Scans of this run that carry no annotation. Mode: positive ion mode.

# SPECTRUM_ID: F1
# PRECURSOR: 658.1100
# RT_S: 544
• 117.0884|25.9
• 166.0900|13.2
• 173.0902|12.8
• 175.1361|13.9
• 272.1833|13.9
• 402.2340|16.2
• 471.2928|13.2
• 505.3382|12.0
• 589.8935|12.8
• 648.2858|12.4
• 651.4094|12.0
• 655.5116|18.8
• 656.5817|22.9
• 658.1141|100.0

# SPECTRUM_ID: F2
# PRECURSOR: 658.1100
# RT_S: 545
• 117.0899|11.1
• 190.9106|10.3
• 195.1463|8.5
• 225.1656|8.5
• 234.8333|11.4
• 243.1604|8.8
• 285.8561|12.9
• 583.7753|8.8
• 654.4291|9.6
• 654.9775|9.6
• 655.5034|16.8
• 655.5743|11.9
• 656.5131|10.6
• 658.1121|100.0

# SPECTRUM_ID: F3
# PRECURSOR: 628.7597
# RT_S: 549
• 115.0731|14.7
• 117.0902|15.3
• 137.1081|21.6
• 166.1266|16.2
• 175.1356|12.8
• 190.9008|28.1
• 234.8387|15.9
• 261.1314|15.6
• 302.2027|11.9
• 332.2458|11.2
• 621.4510|13.4
• 625.0385|11.9
• 627.2531|12.2
• 628.7608|100.0

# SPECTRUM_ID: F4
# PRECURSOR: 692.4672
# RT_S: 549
• 99.0806|10.5
• 115.0748|16.1
• 139.0774|10.8
• 175.1328|16.7
• 217.0994|12.8
• 260.0551|10.5
• 358.8146|17.0
• 403.2365|13.1
• 410.2630|13.4
• 446.2686|10.2
• 515.3401|10.8
• 673.7855|10.8
• 690.5099|9.8
• 692.4714|100.0

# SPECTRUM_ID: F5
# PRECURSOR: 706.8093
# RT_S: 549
• 115.0690|9.4
• 117.0915|11.3
• 137.1026|10.8
• 190.9020|13.4
• 195.1533|9.7
• 206.8870|8.9
• 253.8455|8.6
• 337.1816|8.6
• 377.2057|11.6
• 396.3768|8.3
• 516.8558|8.6
• 703.4797|10.5
• 704.5294|9.7
• 706.8122|100.0

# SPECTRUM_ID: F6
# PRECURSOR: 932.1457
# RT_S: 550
• 266.9502|7.3
• 283.2567|8.1
• 291.2181|8.1
• 302.7079|7.0
• 482.6932|9.5
• 531.2826|7.6
• 593.4575|7.3
• 631.3605|7.6
• 763.5283|8.7
• 889.5723|8.4
• 928.6461|9.2
• 929.5915|7.6
• 929.7338|7.3
• 932.1434|100.0

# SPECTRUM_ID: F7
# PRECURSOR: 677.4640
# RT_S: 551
• 157.1202|14.1
• 166.1300|11.5
• 175.1395|15.1
• 233.1746|14.7
• 286.1955|12.2
• 331.2332|12.5
• 337.2360|13.1
• 528.3500|15.4
• 563.3683|15.4
• 610.9852|12.2
• 675.4592|22.1
• 675.5549|13.5
• 675.6278|25.3
• 677.4556|100.0

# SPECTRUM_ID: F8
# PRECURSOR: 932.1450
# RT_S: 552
• 151.1152|5.7
• 162.1306|5.5
• 175.1349|8.9
• 210.0800|6.3
• 284.2131|5.9
• 463.2858|5.7
• 545.3528|5.9
• 730.5043|5.9
• 877.9167|6.5
• 922.2571|6.1
• 930.1813|7.9
• 930.2805|8.5
• 930.6266|21.6
• 932.1454|100.0

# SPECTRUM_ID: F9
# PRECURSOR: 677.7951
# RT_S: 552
• 79.0638|15.4
• 108.0849|17.3
• 117.0909|16.1
• 195.1604|24.4
• 243.1599|15.4
• 383.2635|13.0
• 385.2821|13.8
• 451.7893|18.9
• 487.3560|13.4
• 622.4142|18.5
• 624.4314|15.4
• 675.4694|26.0
• 675.5992|19.7
• 677.7899|100.0

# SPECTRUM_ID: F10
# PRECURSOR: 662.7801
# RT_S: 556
• 168.0711|12.7
• 179.1771|12.0
• 215.1556|12.0
• 233.1803|18.7
• 244.1660|17.1
• 264.1736|11.7
• 277.1807|14.1
• 282.2610|14.4
• 282.2858|20.4
• 496.6607|12.4
• 660.4508|13.4
• 660.7683|14.4
• 660.9415|14.1
• 662.7807|100.0

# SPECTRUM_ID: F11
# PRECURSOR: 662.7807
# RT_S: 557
• 101.0993|12.1
• 137.1114|12.5
• 175.1310|14.2
• 176.1417|11.8
• 195.1504|21.1
• 283.2673|12.1
• 290.1553|11.8
• 385.2163|12.1
• 505.3349|12.1
• 506.3595|16.3
• 507.3507|13.2
• 659.4704|16.3
• 660.4437|14.2
• 662.7839|100.0

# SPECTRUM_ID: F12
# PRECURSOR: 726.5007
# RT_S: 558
• 175.1352|9.4
• 206.1394|9.9
• 279.2002|10.2
• 289.2055|9.7
• 295.1499|9.4
• 329.1955|9.1
• 338.2381|13.4
• 353.7395|9.1
• 423.2501|9.1
• 677.7983|14.8
• 708.2181|9.9
• 723.4745|11.1
• 723.5668|10.5
• 726.4942|100.0

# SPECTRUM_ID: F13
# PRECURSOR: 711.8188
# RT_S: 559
• 117.0911|15.1
• 159.1156|10.2
• 186.1434|16.9
• 273.1912|16.0
• 279.8601|10.5
• 301.2043|14.2
• 302.2000|10.8
• 429.2785|12.5
• 541.3553|11.0
• 576.3726|11.6
• 583.4039|10.8
• 708.4886|13.4
• 709.5667|14.2
• 711.8158|100.0

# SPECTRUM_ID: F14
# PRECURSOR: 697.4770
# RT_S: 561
• 99.0731|13.6
• 117.0928|17.7
• 190.8997|34.8
• 201.1274|12.0
• 208.1339|11.1
• 228.1479|10.1
• 235.2095|10.1
• 236.1635|10.4
• 344.8904|12.0
• 525.3491|10.4
• 676.6559|11.4
• 679.4691|12.0
• 694.6404|13.3
• 697.4717|100.0

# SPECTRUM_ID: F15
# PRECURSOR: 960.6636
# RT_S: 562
• 127.0048|6.7
• 175.1322|10.1
• 178.0228|6.7
• 178.8971|8.3
• 190.8961|13.7
• 249.1496|6.7
• 525.3951|7.8
• 793.0134|9.8
• 803.9382|7.0
• 806.5664|7.2
• 881.0869|7.5
• 957.6120|8.0
• 958.6984|7.5
• 960.6720|100.0

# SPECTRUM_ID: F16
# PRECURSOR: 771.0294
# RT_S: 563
• 215.1521|11.1
• 233.1243|16.5
• 234.2405|11.8
• 262.2546|31.0
• 419.2952|11.8
• 467.3111|13.8
• 699.9619|15.8
• 711.4890|29.3
• 712.1528|13.1
• 767.3188|12.5
• 767.7812|13.5
• 768.0253|25.9
• 768.5435|14.5
• 771.0262|100.0

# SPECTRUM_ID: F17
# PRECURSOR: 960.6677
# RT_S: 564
• 117.0916|8.8
• 258.1576|11.8
• 302.2146|10.8
• 316.9769|8.8
• 368.3416|8.8
• 372.7697|8.1
• 465.3413|8.4
• 625.6111|8.8
• 792.5922|11.8
• 795.4915|11.4
• 855.8268|9.8
• 957.1560|9.4
• 958.6820|9.8
• 960.6632|100.0

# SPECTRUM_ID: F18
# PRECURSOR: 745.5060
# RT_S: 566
• 223.0963|33.4
• 266.1847|40.8
• 283.2727|37.5
• 361.2357|29.2
• 377.1220|30.8
• 478.3379|30.8
• 603.3510|30.8
• 735.5954|33.4
• 741.5320|42.5
• 742.1520|33.4
• 743.5071|31.7
• 743.5465|55.8
• 743.6008|100.0
• 745.4958|85.8

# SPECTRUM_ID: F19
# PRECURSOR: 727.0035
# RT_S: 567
• 108.0849|21.3
• 215.1474|19.5
• 243.1617|15.9
• 267.1786|13.7
• 283.2477|14.4
• 283.2639|20.6
• 517.3050|14.4
• 564.3762|17.3
• 688.9571|16.6
• 723.4792|19.5
• 723.5228|29.2
• 724.0229|15.5
• 724.5419|15.9
• 726.9993|100.0

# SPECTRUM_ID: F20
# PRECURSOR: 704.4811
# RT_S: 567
• 201.0738|19.4
• 206.1377|21.2
• 247.8307|21.2
• 281.8568|24.7
• 301.1789|20.0
• 331.2296|20.6
• 475.2988|28.8
• 647.3058|23.5
• 648.0989|24.1
• 667.4425|21.8
• 701.5546|28.8
• 702.4997|37.6
• 702.5609|32.3
• 704.4904|100.0

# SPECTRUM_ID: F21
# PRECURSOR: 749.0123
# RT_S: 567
• 166.1202|14.2
• 283.2576|15.5
• 284.2727|15.5
• 303.1990|14.6
• 365.3085|15.1
• 447.2887|23.0
• 538.3356|17.6
• 745.5046|84.1
• 745.8436|52.3
• 746.1641|66.9
• 746.4088|19.2
• 746.5340|45.2
• 746.8538|44.8
• 749.0229|100.0

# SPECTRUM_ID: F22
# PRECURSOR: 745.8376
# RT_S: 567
• 115.0786|82.3
• 123.0834|78.4
• 124.0832|54.9
• 166.1276|54.9
• 225.1533|100.0
• 283.2628|88.2
• 298.8705|64.7
• 418.2219|90.2
• 487.3026|64.7
• 497.3490|64.7
• 707.9813|80.4
• 743.5428|70.6
• 743.5936|64.7
• 743.8511|66.7

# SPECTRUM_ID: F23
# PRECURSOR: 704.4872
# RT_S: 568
• 175.1312|11.0
• 186.1217|12.5
• 190.9041|13.6
• 223.1543|16.8
• 283.2695|27.1
• 383.9095|14.7
• 400.2633|11.4
• 648.4363|11.4
• 675.6518|12.1
• 701.4824|11.4
• 701.5743|12.5
• 702.5298|14.7
• 702.6877|14.3
• 704.4871|100.0

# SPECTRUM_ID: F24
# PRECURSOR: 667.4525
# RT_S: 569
• 117.0878|16.7
• 137.1058|21.1
• 166.1283|15.7
• 195.8040|12.0
• 206.1423|14.5
• 284.8237|12.9
• 326.3123|16.4
• 335.2289|16.0
• 648.4384|12.3
• 664.4506|20.4
• 664.9535|15.1
• 665.4431|31.1
• 665.5618|14.5
• 667.4527|100.0

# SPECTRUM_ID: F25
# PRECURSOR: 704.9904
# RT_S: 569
• 133.1018|15.1
• 135.9700|15.1
• 175.1372|22.0
• 179.1210|21.6
• 197.0927|22.0
• 239.1148|14.7
• 266.8441|14.7
• 271.6964|15.6
• 283.2652|15.6
• 326.1279|14.7
• 410.7772|14.7
• 703.0031|18.8
• 703.3802|17.0
• 704.9868|100.0

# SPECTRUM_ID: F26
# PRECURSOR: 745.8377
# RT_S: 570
• 117.0899|27.2
• 166.1301|8.3
• 173.0909|8.7
• 175.1305|9.5
• 233.1799|8.5
• 331.2437|9.0
• 543.4163|8.7
• 657.9490|8.7
• 681.2993|8.7
• 737.5336|8.3
• 742.5900|11.6
• 743.5316|8.3
• 743.6106|9.9
• 745.8402|100.0

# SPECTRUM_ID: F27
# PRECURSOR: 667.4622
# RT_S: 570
• 108.0862|26.3
• 117.0909|30.6
• 195.8059|15.7
• 206.1451|16.4
• 283.3073|12.8
• 316.9132|13.9
• 484.2183|11.4
• 491.3203|11.4
• 608.4017|12.5
• 658.3922|13.5
• 663.7925|12.8
• 664.4711|29.2
• 665.9302|20.3
• 667.4560|100.0

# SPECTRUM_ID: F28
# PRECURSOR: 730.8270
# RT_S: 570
• 175.1302|15.1
• 206.1493|19.8
• 229.1565|14.7
• 359.0263|18.5
• 373.2444|17.7
• 457.2419|15.5
• 726.5061|14.7
• 726.9978|86.7
• 727.5068|71.5
• 727.5749|22.0
• 728.0088|16.4
• 729.0474|18.1
• 729.2384|17.2
• 730.8247|100.0

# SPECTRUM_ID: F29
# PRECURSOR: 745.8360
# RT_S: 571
• 108.0840|27.4
• 117.0916|17.8
• 184.8907|17.8
• 233.1788|34.7
• 239.9150|20.8
• 253.1617|16.2
• 267.1833|23.9
• 298.1719|14.3
• 463.2548|16.2
• 660.4589|20.8
• 742.0400|14.7
• 742.9883|13.9
• 743.5872|15.4
• 745.8351|100.0

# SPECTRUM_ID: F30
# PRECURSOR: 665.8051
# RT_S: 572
• 108.0855|86.0
• 117.0916|84.4
• 179.1797|53.1
• 215.1418|57.9
• 228.8161|51.6
• 362.2407|54.7
• 495.2730|56.2
• 517.0012|51.6
• 551.3301|82.9
• 569.3621|61.0
• 623.1651|67.2
• 659.0665|56.2
• 663.3461|56.2
• 663.4551|100.0

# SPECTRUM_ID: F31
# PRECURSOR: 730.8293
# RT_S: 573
• 101.0660|8.0
• 117.0892|9.0
• 124.0850|11.1
• 137.1049|14.3
• 175.1337|11.1
• 297.7097|8.4
• 323.2238|9.0
• 726.9886|28.6
• 727.4831|19.5
• 727.5455|9.9
• 728.0125|18.1
• 728.5068|8.4
• 728.5761|14.7
• 730.8259|100.0

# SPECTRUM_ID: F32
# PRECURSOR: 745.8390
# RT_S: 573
• 108.0861|10.7
• 130.1000|12.0
• 195.1486|11.0
• 336.7208|12.7
• 383.2650|13.7
• 425.2563|12.0
• 533.3478|10.7
• 591.8431|10.0
• 599.7544|12.0
• 619.5428|11.0
• 660.9664|12.0
• 742.0159|23.7
• 743.5339|16.0
• 745.8338|100.0

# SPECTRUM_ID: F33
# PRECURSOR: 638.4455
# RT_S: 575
• 95.0851|7.1
• 117.0920|12.7
• 145.0929|7.3
• 195.7998|6.7
• 250.2533|6.7
• 275.1630|7.9
• 283.2651|18.1
• 355.3009|7.5
• 358.2306|7.1
• 439.2017|6.7
• 635.4197|9.5
• 635.9666|11.7
• 636.4626|8.7
• 638.4467|100.0

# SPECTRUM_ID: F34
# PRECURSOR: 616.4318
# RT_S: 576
• 204.9736|30.0
• 212.9156|32.8
• 243.9373|38.4
• 245.9365|52.6
• 246.9166|35.3
• 247.9308|38.1
• 267.9376|30.3
• 285.9524|43.7
• 287.9497|45.2
• 331.9520|42.1
• 393.9656|37.8
• 415.9662|40.3
• 477.9865|41.5
• 540.0022|100.0

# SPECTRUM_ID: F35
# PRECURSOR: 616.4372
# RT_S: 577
• 245.9338|54.8
• 247.9336|37.7
• 254.9276|33.8
• 267.9371|39.9
• 269.9348|63.0
• 287.9455|42.0
• 290.9436|30.6
• 331.9566|38.4
• 393.9717|47.7
• 455.9873|39.5
• 475.9895|39.1
• 540.0060|88.6
• 558.0134|40.6
• 616.4327|100.0

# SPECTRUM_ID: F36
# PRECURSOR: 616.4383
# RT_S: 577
• 269.9403|28.4
• 288.9348|22.8
• 289.9401|28.2
• 290.9254|33.6
• 331.9542|39.6
• 351.9579|22.5
• 393.9703|29.3
• 413.9783|23.0
• 475.9959|30.6
• 477.9770|37.1
• 539.9933|24.9
• 540.0115|26.0
• 558.0145|29.5
• 616.4311|100.0

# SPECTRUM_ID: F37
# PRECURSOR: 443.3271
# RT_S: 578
• 123.0395|58.3
• 137.1335|56.2
• 151.9799|47.9
• 173.1352|41.7
• 197.0764|41.7
• 207.0921|70.8
• 208.0232|45.8
• 221.1564|41.7
• 274.9725|72.9
• 299.1095|43.8
• 322.9965|77.1
• 352.6846|56.2
• 398.8412|43.8
• 441.3145|100.0

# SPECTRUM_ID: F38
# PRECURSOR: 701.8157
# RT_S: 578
• 137.1041|9.6
• 166.1275|12.5
• 233.1797|19.2
• 234.1215|11.6
• 243.1535|14.8
• 331.7226|9.3
• 348.2210|9.3
• 467.7956|9.9
• 600.4016|10.2
• 679.4709|12.8
• 699.5214|16.0
• 699.5806|14.2
• 700.2802|9.6
• 701.8109|100.0

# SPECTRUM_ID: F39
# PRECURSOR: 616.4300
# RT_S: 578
• 229.9222|27.4
• 243.9367|26.4
• 245.9402|31.2
• 269.9348|28.3
• 287.9447|28.8
• 289.9401|26.9
• 309.9510|33.4
• 351.9546|33.2
• 393.9695|28.8
• 476.0019|36.7
• 477.9890|31.2
• 540.0127|34.8
• 558.0158|39.1
• 616.4346|100.0

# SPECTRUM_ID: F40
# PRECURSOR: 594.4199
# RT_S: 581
• 174.1158|8.4
• 203.0496|13.2
• 233.1914|8.8
• 251.0882|8.8
• 270.9796|8.4
• 282.3023|11.5
• 309.3279|13.5
• 310.3185|9.1
• 325.3396|11.2
• 326.1747|9.5
• 429.0677|8.8
• 591.6097|30.7
• 592.7474|9.1
• 594.4176|100.0

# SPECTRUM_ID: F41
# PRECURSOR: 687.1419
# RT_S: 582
• 103.0766|15.1
• 113.1417|11.1
• 137.0988|12.6
• 157.1266|18.8
• 173.0888|26.8
• 190.9007|11.4
• 215.1410|14.8
• 229.8304|15.1
• 247.8291|11.4
• 344.8920|16.6
• 657.8787|12.0
• 683.4689|15.7
• 685.4342|33.2
• 687.1371|100.0

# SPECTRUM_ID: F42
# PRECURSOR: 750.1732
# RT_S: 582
• 166.1317|9.3
• 186.1311|8.5
• 242.8521|10.7
• 248.1151|9.0
• 293.2038|13.4
• 362.9864|8.5
• 446.3028|9.3
• 496.3272|9.3
• 746.5153|12.0
• 746.7319|13.9
• 747.4674|12.6
• 748.4951|10.4
• 748.5920|9.6
• 750.1755|100.0

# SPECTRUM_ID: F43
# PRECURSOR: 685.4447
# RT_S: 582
• 117.0933|44.4
• 152.0875|27.4
• 186.1242|28.9
• 224.1687|27.4
• 237.1557|24.4
• 273.1925|41.5
• 293.1306|29.6
• 389.2522|25.9
• 493.3394|26.7
• 514.1560|25.2
• 682.4703|90.4
• 682.7938|33.3
• 682.9723|63.7
• 683.4720|100.0

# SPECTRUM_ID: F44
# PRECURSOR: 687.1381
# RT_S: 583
• 108.0844|39.2
• 138.1112|9.7
• 166.1245|12.7
• 196.1395|10.1
• 254.1719|11.9
• 305.8792|15.3
• 349.1991|13.4
• 351.2076|13.1
• 379.7366|14.6
• 384.8904|10.4
• 498.3542|11.6
• 667.4586|10.8
• 685.4337|32.5
• 687.1365|100.0

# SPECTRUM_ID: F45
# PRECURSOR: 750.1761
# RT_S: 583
• 81.0328|11.8
• 233.1754|25.7
• 251.0677|12.8
• 391.9215|11.2
• 411.2598|12.2
• 442.2551|10.5
• 612.3945|10.9
• 628.7703|14.1
• 686.7833|13.5
• 737.9929|11.2
• 746.5056|13.8
• 746.9088|17.8
• 748.5396|12.8
• 750.1743|100.0

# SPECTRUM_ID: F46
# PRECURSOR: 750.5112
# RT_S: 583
• 108.0829|10.0
• 175.1349|10.8
• 215.1694|10.8
• 323.1410|10.0
• 329.1940|10.0
• 352.9169|9.4
• 447.3061|10.0
• 475.3362|11.4
• 746.7127|10.8
• 746.9798|9.7
• 747.2386|9.4
• 747.8790|11.1
• 748.8644|14.4
• 750.5098|100.0

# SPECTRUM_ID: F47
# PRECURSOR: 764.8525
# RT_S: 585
• 204.1518|21.1
• 278.9679|26.7
• 302.1397|18.6
• 326.2268|21.7
• 342.7203|19.9
• 390.3063|21.1
• 395.0275|27.3
• 492.3710|20.5
• 701.9889|20.5
• 762.5114|23.6
• 762.9956|20.5
• 763.0573|21.7
• 763.2006|27.9
• 764.8522|100.0

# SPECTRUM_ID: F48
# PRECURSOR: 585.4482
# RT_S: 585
• 125.0931|8.4
• 166.9564|7.2
• 173.0146|8.7
• 309.3255|13.7
• 347.1842|9.6
• 347.9348|7.8
• 409.0406|7.8
• 418.9746|9.3
• 423.2548|8.1
• 510.3486|7.5
• 540.1234|7.5
• 545.0018|9.3
• 582.1115|7.8
• 585.4487|100.0

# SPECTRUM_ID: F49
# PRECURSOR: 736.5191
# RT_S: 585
• 115.0725|57.7
• 157.0341|63.5
• 175.1349|55.8
• 181.0928|75.0
• 473.3038|53.9
• 479.3022|65.4
• 608.4166|55.8
• 616.4719|67.3
• 705.4730|59.6
• 733.5018|100.0
• 733.8607|59.6
• 734.1884|78.8
• 734.5057|96.1
• 734.8939|57.7

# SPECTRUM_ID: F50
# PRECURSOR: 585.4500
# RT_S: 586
• 264.0771|6.9
• 269.1403|6.4
• 281.3059|5.9
• 290.1378|5.9
• 342.7754|6.7
• 351.2102|8.1
• 359.7292|7.4
• 448.8239|8.6
• 463.4081|6.4
• 529.3918|7.1
• 531.2493|5.9
• 552.8150|5.9
• 562.8737|6.2
• 585.4478|100.0

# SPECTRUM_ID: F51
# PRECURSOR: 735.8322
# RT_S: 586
• 117.0897|13.8
• 173.0892|13.2
• 230.1608|10.3
• 296.8593|11.0
• 535.3540|11.6
• 557.3222|11.0
• 566.1237|11.9
• 716.8201|10.7
• 733.5007|18.2
• 733.5547|19.4
• 733.8289|16.3
• 734.0132|15.4
• 734.2170|12.2
• 735.8339|100.0

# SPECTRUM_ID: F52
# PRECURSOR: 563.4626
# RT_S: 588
• 196.1043|18.2
• 199.0732|17.0
• 209.0668|20.8
• 209.1182|89.9
• 237.1077|52.8
• 281.2961|100.0
• 282.2819|67.3
• 293.1705|24.5
• 391.2172|18.9
• 507.4091|32.7
• 560.5577|19.5
• 561.3976|68.6
• 561.4405|19.5
• 563.4594|38.3

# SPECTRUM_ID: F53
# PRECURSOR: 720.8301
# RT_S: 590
• 108.0877|21.6
• 117.0912|22.1
• 215.1394|17.6
• 221.0744|17.1
• 235.1606|16.6
• 301.0855|17.6
• 305.8942|22.1
• 390.3083|20.6
• 657.0235|18.1
• 716.1512|16.6
• 717.5676|16.6
• 717.8424|23.6
• 718.4944|19.1
• 720.8249|100.0

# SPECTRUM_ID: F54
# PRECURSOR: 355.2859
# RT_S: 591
• 80.9536|5.0
• 83.0106|4.8
• 142.9246|4.0
• 154.1137|4.3
• 168.9693|4.2
• 183.9978|3.8
• 255.0860|5.3
• 274.9884|4.0
• 295.1447|3.7
• 353.1949|2.7
• 353.3556|13.0
• 355.2815|100.0

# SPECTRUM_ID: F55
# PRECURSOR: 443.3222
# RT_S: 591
• 111.0449|34.0
• 133.9773|66.0
• 151.0801|41.5
• 175.0394|34.0
• 181.0812|41.5
• 190.9019|50.9
• 217.0370|45.3
• 257.1349|41.5
• 281.0957|35.8
• 289.0193|35.8
• 333.0783|43.4
• 390.7417|39.6
• 424.3583|34.0
• 441.3208|100.0

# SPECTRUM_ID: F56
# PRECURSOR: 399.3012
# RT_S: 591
• 115.0857|59.1
• 125.9993|65.3
• 132.9903|59.1
• 142.9979|42.8
• 148.9619|42.8
• 172.9848|65.3
• 211.0956|53.0
• 231.1006|71.4
• 233.0737|49.0
• 247.9315|42.8
• 248.8881|57.1
• 336.7810|51.0
• 336.9943|44.9
• 397.2881|100.0

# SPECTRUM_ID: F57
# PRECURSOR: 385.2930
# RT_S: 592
• 130.9997|3.8
• 188.9777|4.1
• 211.8714|4.3
• 249.1207|5.1
• 263.1590|3.9
• 295.1196|5.0
• 300.1611|4.8
• 317.2087|5.3
• 338.2328|4.6
• 355.1395|3.9
• 383.2075|10.4
• 383.2496|4.1
• 383.2781|14.0
• 385.2924|100.0

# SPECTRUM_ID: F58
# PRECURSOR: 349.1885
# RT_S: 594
• 153.0171|3.9
• 225.9861|3.7
• 249.0130|4.1
• 251.1190|3.2
• 276.0496|7.7
• 310.8798|3.0
• 329.1649|3.0
• 331.1820|7.1
• 347.1578|3.2
• 347.2244|3.6
• 349.1873|100.0

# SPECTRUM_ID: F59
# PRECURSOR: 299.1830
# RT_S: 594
• 109.1101|7.7
• 117.9653|3.8
• 142.9472|6.0
• 143.0379|5.0
• 145.0824|7.4
• 196.1423|5.3
• 253.1776|5.5
• 256.2751|7.9
• 283.1782|3.8
• 297.1239|6.0
• 297.1677|11.0
• 297.2195|6.2
• 299.1841|100.0

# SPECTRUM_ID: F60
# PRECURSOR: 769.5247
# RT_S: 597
• 173.0757|37.0
• 325.2308|41.0
• 370.2331|29.0
• 387.2194|29.0
• 581.9069|28.0
• 669.4414|37.0
• 684.5138|49.0
• 726.2017|33.0
• 765.1991|30.0
• 765.8404|45.0
• 767.5271|79.0
• 767.7946|100.0
• 768.0215|83.0
• 769.5169|93.0
